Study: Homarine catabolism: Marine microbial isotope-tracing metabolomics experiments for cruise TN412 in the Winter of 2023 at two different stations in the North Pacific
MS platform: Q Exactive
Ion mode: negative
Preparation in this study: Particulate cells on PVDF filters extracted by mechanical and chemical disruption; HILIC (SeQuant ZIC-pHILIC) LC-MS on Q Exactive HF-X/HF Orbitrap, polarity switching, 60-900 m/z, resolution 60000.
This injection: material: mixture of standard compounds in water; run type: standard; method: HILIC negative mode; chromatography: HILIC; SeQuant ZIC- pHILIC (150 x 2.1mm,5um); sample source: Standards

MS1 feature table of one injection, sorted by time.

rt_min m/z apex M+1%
13.24 129.055 4.9e4 -
13.25 300.991 1.4e5 -
13.25 116.995 9.6e4 -
13.25 63.999 8.8e4 -
13.25 212.969 7.9e4 -
13.27 156.998 6.8e4 -
13.28 172.976 1.5e5 -
13.28 61.027 1.3e5 -
13.28 257.028 7.5e4 -
13.28 366.963 6.4e4 -
13.28 86.024 5.9e4 -
13.28 226.909 5.4e4 -
13.30 147.029 9.8e4 -
13.30 61.036 9.6e4 -
13.30 294.974 6.6e4 -
13.30 117.346 6.5e4 -
13.30 788.897 5.6e4 -
13.30 102.055 5.4e4 -
13.31 61.027 1.1e5 -
13.31 788.933 7.7e4 -
13.31 120.011 7.6e4 -
13.31 321.119 5.8e4 -
13.33 119.025 6.6e4 -
13.33 339.904 5.3e4 -
13.34 65.013 9.8e4 -
13.34 146.965 6.2e4 -
13.36 212.017 7.7e4 -
13.36 154.061 5.8e4 -
13.39 199.170 5.9e4 -
13.41 214.081 1.9e5 -
13.42 228.070 3.6e4 -
13.46 86.024 5.8e4 -
13.48 200.971 8.5e4 -
13.48 209.024 6.4e4 -
13.48 184.994 6.3e4 -
13.49 272.961 9.2e4 -
13.49 335.000 5.9e4 -
13.51 240.964 6.5e4 -
13.51 313.018 5.6e4 -
13.51 212.134 5.6e4 -
13.51 130.040 4.6e4 -
13.52 206.988 2.0e5 -
13.52 224.987 4.7e4 -
13.54 83.024 1.5e5 -
13.54 102.027 1.3e5 -
13.55 107.035 1.7e5 -
13.55 109.040 1.4e5 -
13.55 132.056 1.1e5 -
13.55 145.051 7.2e4 -
13.55 120.056 6.1e4 -
13.55 92.024 5.5e4 -
13.55 131.082 5.2e4 -
13.55 103.003 3.8e4 -
13.55 211.915 3.7e4 -
13.55 82.040 3.2e4 -
13.57 276.120 4.8e4 -
13.57 174.088 4.4e4 -
13.59 180.957 1.2e5 -
13.59 82.029 4.0e4 -
13.60 68.013 5.5e4 -
13.62 314.886 5.6e4 -
13.64 204.913 6.7e4 -
13.64 283.629 4.3e4 -
13.64 170.996 4.3e4 -
13.65 121.051 5.2e4 -
13.65 138.940 2.8e4 -
13.67 140.965 1.1e5 -
13.67 95.975 4.7e4 -
13.67 289.030 4.3e4 -
13.67 167.057 3.6e4 -
13.67 72.008 3.0e4 -
13.68 122.966 2.0e5 -
13.68 74.993 1.8e5 -
13.68 228.932 1.5e5 -
13.68 313.091 1.2e5 -
13.68 335.073 8.4e4 -
13.68 328.879 5.7e4 -
13.68 105.045 5.1e4 -
13.68 375.065 4.4e4 -
13.70 91.029 8.5e4 -
13.70 246.930 8.3e4 -
13.70 294.904 6.1e4 -
13.70 139.937 4.0e4 -
13.71 143.107 1.7e5 -
13.71 118.040 5.2e4 -
13.71 143.071 5.1e4 -
13.71 280.906 4.6e4 -
13.71 194.939 3.5e4 -
13.71 110.939 3.3e4 -
13.73 328.925 1.0e5 -
13.74 188.939 1.9e5 -
13.76 194.952 3.2e4 -
13.78 214.081 1.9e5 -
13.78 144.974 4.7e4 -
13.78 114.935 4.4e4 -
13.79 235.121 5.7e4 -
13.79 134.972 2.8e4 -
13.81 109.941 4.9e4 -
13.81 206.046 4.5e4 -
13.82 78.958 6.7e4 -
13.85 327.070 1.4e5 -
13.85 260.026 6.8e4 -
13.85 389.044 4.5e4 -
13.85 123.919 2.9e4 -
13.87 281.005 4.5e4 -
13.87 152.039 4.3e4 -
13.87 430.170 3.7e4 -
13.88 190.972 6.4e4 -
13.88 249.970 5.7e4 -
13.91 96.969 1.3e5 -
13.91 349.052 1.0e5 -
13.91 154.995 8.9e4 -
13.91 212.132 6.5e4 -
13.91 339.904 4.3e4 -
13.93 89.023 1.9e5 -
13.93 165.019 7.9e4 -
13.93 72.992 7.3e4 -
13.93 194.988 6.4e4 -
13.93 217.991 4.2e4 -
13.93 174.982 3.8e4 -
13.93 110.939 3.2e4 -
13.95 212.954 6.3e4 -
13.96 212.017 6.2e4 -
13.98 109.040 1.1e5 -
13.98 144.975 5.4e4 -
13.98 277.093 4.0e4 -
13.99 123.873 3.1e4 -
14.01 107.035 8.6e4 -
14.01 132.056 8.5e4 -
14.02 143.070 4.9e4 -
14.04 186.933 4.0e4 -
14.04 194.939 3.3e4 -
14.07 166.957 1.0e5 -
14.07 169.098 7.5e4 -
14.07 61.004 6.3e4 -
14.08 61.002 1.6e5 -
14.08 99.044 2.9e4 -
14.10 82.960 4.7e4 -
14.10 157.011 4.3e4 -
14.10 244.906 3.4e4 -
14.11 83.024 1.6e5 -
14.11 65.013 6.7e4 -
14.11 167.057 4.6e4 -
14.11 170.996 3.5e4 -
14.13 95.975 3.9e4 -
14.13 165.040 3.0e4 -
14.15 103.998 5.3e4 -
14.15 178.933 2.9e4 -
14.16 145.122 3.6e4 -
14.18 194.952 3.6e4 -
14.18 256.890 3.2e4 -
14.19 141.000 1.3e5 -
14.19 61.027 9.1e4 -
14.19 212.132 6.9e4 -
14.19 206.046 4.7e4 -
14.21 219.175 3.2e4 -
14.21 143.070 3.2e4 -
14.22 86.024 5.4e4 -
14.25 433.027 5.6e4 -
14.27 116.927 1.3e5 -
14.27 327.062 6.5e4 -
14.27 311.087 4.6e4 -
14.27 244.906 3.9e4 -
14.28 271.105 9.8e4 -
14.28 112.998 4.2e4 -
14.28 249.970 3.8e4 -
14.28 99.008 3.4e4 -
14.30 154.947 6.1e4 -
14.33 373.072 7.2e4 -
14.36 109.040 8.9e4 -
14.36 283.638 6.8e4 -
14.38 228.070 5.4e4 -
14.38 110.939 3.2e4 -
14.38 226.911 3.2e4 -
14.41 165.040 3.0e4 -
14.42 144.975 4.1e4 -
14.42 95.975 3.9e4 -
14.44 328.879 6.6e4 -
14.44 146.965 6.6e4 -
14.44 283.629 4.8e4 -
14.44 105.935 4.4e4 -
14.44 154.061 4.1e4 -
14.45 256.891 5.6e4 -
14.45 184.967 3.1e4 -
14.47 129.055 6.4e4 -
14.49 148.112 5.7e4 -
14.49 171.102 4.0e4 -
14.49 394.850 3.6e4 -
14.50 109.040 5.8e4 -
14.52 143.070 3.6e4 -
14.53 148.961 7.6e4 -
14.53 139.937 3.6e4 -
14.55 107.035 6.4e4 -
14.55 99.008 3.5e4 -
14.55 194.939 2.6e4 -
14.56 212.875 4.6e4 -
14.56 167.057 4.2e4 -
14.56 110.939 3.9e4 -
14.56 135.035 3.3e4 -
14.56 324.878 2.3e4 -
14.58 204.913 6.6e4 -
14.58 214.934 2.8e4 -
14.58 99.044 2.6e4 -
14.59 228.932 1.7e5 -
14.59 61.017 1.0e5 -
14.59 61.027 8.5e4 -
14.59 337.906 7.6e4 -
14.59 294.904 7.4e4 -
14.59 212.018 5.9e4 -
14.59 211.279 5.8e4 -
14.61 246.930 8.4e4 -
14.61 80.011 6.4e4 -
14.61 284.268 5.4e4 -
14.61 123.901 5.3e4 -
14.61 105.935 3.5e4 -
14.63 224.930 5.0e4 -
14.63 154.061 4.3e4 -
14.63 336.868 2.9e4 -
14.64 180.958 1.4e5 -
14.64 334.896 3.8e4 -
14.64 157.086 3.5e4 -
14.64 226.912 3.2e4 -
14.66 392.864 3.0e4 -
14.67 235.121 6.0e4 -
14.67 102.055 6.0e4 -
14.67 244.906 4.9e4 -
14.67 293.176 2.6e4 -
14.69 228.070 3.9e4 -
14.69 133.032 2.5e4 -
14.71 114.935 3.0e4 -
14.72 149.008 1.8e5 -
14.72 262.907 9.6e4 -
14.72 186.933 5.4e4 -
14.75 61.003 9.8e4 -
14.80 283.629 4.5e4 -
14.80 206.046 3.8e4 -
14.80 126.934 2.7e4 -
14.83 107.035 1.3e5 -
14.83 184.937 1.2e5 -
14.83 176.941 6.3e4 -
14.83 272.019 5.2e4 -
14.83 290.902 3.0e4 -
14.85 61.017 1.5e5 -
14.86 328.925 1.3e5 -
14.86 136.948 2.2e4 -
14.88 135.970 3.1e4 -
14.89 141.000 1.0e5 -
14.89 280.906 5.4e4 -
14.89 144.975 4.2e4 -
14.89 165.019 3.8e4 -
14.91 222.915 1.8e5 -
14.91 250.948 1.5e5 -
14.91 199.170 4.5e4 -
14.91 276.901 4.0e4 -
14.92 314.886 7.8e4 -
14.92 329.925 2.7e4 -
14.94 200.957 4.2e4 -
14.96 254.919 1.2e5 -
14.96 194.952 8.2e4 -
14.96 354.879 6.3e4 -
14.96 139.937 3.6e4 -
14.96 154.972 3.0e4 -
14.97 214.080 1.9e5 -
14.97 123.925 2.8e4 -
14.99 165.040 3.9e4 -
15.00 234.932 4.2e4 -
15.00 80.011 4.1e4 -
15.05 151.039 3.9e4 -
15.05 71.013 3.7e4 -
15.07 110.939 4.3e4 -
15.08 168.960 5.6e4 -
15.08 216.934 5.5e4 -
15.10 150.962 5.1e4 -
15.11 157.011 3.8e4 -
15.11 86.024 3.1e4 -
15.13 158.934 1.8e5 -
15.13 148.966 1.2e5 -
15.13 224.906 6.6e4 -
15.13 199.170 4.5e4 -
15.14 210.913 8.5e4 -
15.14 260.873 7.4e4 -
15.14 110.969 5.2e4 -
15.14 157.086 4.3e4 -
15.14 328.886 3.8e4 -
15.16 202.941 1.0e5 -
15.16 138.970 9.9e4 -
15.16 208.937 7.8e4 -
15.16 308.048 3.5e4 -
15.17 238.891 1.3e5 -
15.19 152.917 1.6e5 -
15.19 308.881 4.2e4 -
15.19 99.008 3.1e4 -
15.21 114.935 4.0e4 -
15.22 97.958 1.2e5 -
15.22 61.027 9.0e4 -
15.22 79.956 7.6e4 -
15.22 330.842 6.7e4 -
15.22 95.951 4.0e4 -
15.24 218.905 7.4e4 -
15.24 216.897 4.7e4 -
15.24 238.879 4.3e4 -
15.25 314.876 7.6e4 -
15.25 254.857 6.0e4 -
15.25 195.927 4.5e4 -
15.25 134.915 4.2e4 -
15.27 338.835 4.9e4 -
15.27 352.824 4.1e4 -
15.28 336.859 1.9e5 -
15.28 98.963 1.6e5 -
15.28 218.885 1.1e5 -
15.28 176.926 1.1e5 -
15.28 232.874 8.5e4 -
15.28 196.931 8.1e4 -
15.28 244.953 5.1e4 -
15.28 314.865 4.5e4 -
15.30 196.885 6.7e4 -
15.30 334.958 4.5e4 -
15.30 139.937 4.0e4 -
15.31 136.939 9.1e4 -
15.31 61.027 8.6e4 -
15.31 412.841 5.4e4 -
15.33 117.928 3.4e4 -
15.35 203.056 1.0e5 -
15.35 199.170 4.8e4 -
15.36 234.916 6.8e4 -
15.36 165.019 3.6e4 -
15.38 312.894 7.8e4 -
15.39 156.939 1.5e5 -
15.39 212.019 5.5e4 -
15.39 410.862 5.0e4 -
15.42 194.906 3.7e4 -
15.44 192.910 8.4e4 -
15.44 176.932 7.0e4 -
15.44 352.887 5.4e4 -
15.44 258.882 3.4e4 -
15.47 120.971 1.5e5 -
15.50 130.040 1.1e5 -
15.50 74.024 4.4e4 -
15.52 133.051 7.7e4 -
15.52 147.067 5.9e4 -
15.52 212.875 5.5e4 -
15.52 406.903 5.1e4 -
15.55 151.039 3.8e4 -
15.56 156.942 1.7e5 -
15.56 162.067 6.4e4 -
15.56 228.070 6.0e4 -
15.56 157.051 6.0e4 -
15.56 119.024 3.2e4 -
15.58 76.969 1.3e5 -
15.58 123.055 8.5e4 -
15.58 102.055 5.3e4 -
15.59 222.915 1.4e5 -
15.59 121.051 1.1e5 -
15.59 110.035 1.1e5 -
15.59 131.035 1.0e5 -
15.59 86.024 9.9e4 -
15.59 134.035 9.9e4 -
15.59 95.024 9.9e4 -
15.59 159.067 9.1e4 -
15.59 66.009 8.9e4 -
15.59 171.067 8.9e4 -
15.59 228.932 8.0e4 -
15.59 65.997 8.0e4 -
15.59 107.024 7.4e4 -
15.59 175.062 6.6e4 -
15.59 121.040 4.9e4 -
15.59 284.268 4.8e4 -
15.59 90.009 4.5e4 -
15.61 162.959 1.3e5 -
15.61 61.027 9.6e4 -
15.61 283.629 5.1e4 -
15.63 65.013 1.7e5 -
15.63 82.040 8.7e4 -
15.63 81.045 8.4e4 -
15.63 61.004 6.7e4 -
15.63 138.066 6.6e4 -
15.63 194.991 5.4e4 -
15.63 186.078 5.3e4 -
15.64 143.107 1.7e5 -
15.64 108.019 5.0e4 -
15.66 141.000 1.2e5 -
15.66 124.051 4.2e4 -
15.68 216.973 6.6e4 -
15.68 143.071 3.7e4 -
15.69 118.008 1.3e5 -
15.69 148.051 1.3e5 -
15.69 122.035 9.0e4 -
15.69 97.040 5.2e4 -
15.69 151.000 3.7e4 -
15.71 68.013 1.7e5 -
15.71 111.055 6.5e4 -
15.72 61.017 1.7e5 -
15.72 61.027 8.9e4 -
15.74 157.086 4.0e4 -
15.74 165.040 3.2e4 -
15.75 114.935 4.4e4 -
15.75 234.945 3.9e4 -
15.77 148.025 7.1e4 -
15.77 204.913 3.8e4 -
15.79 262.907 5.3e4 -
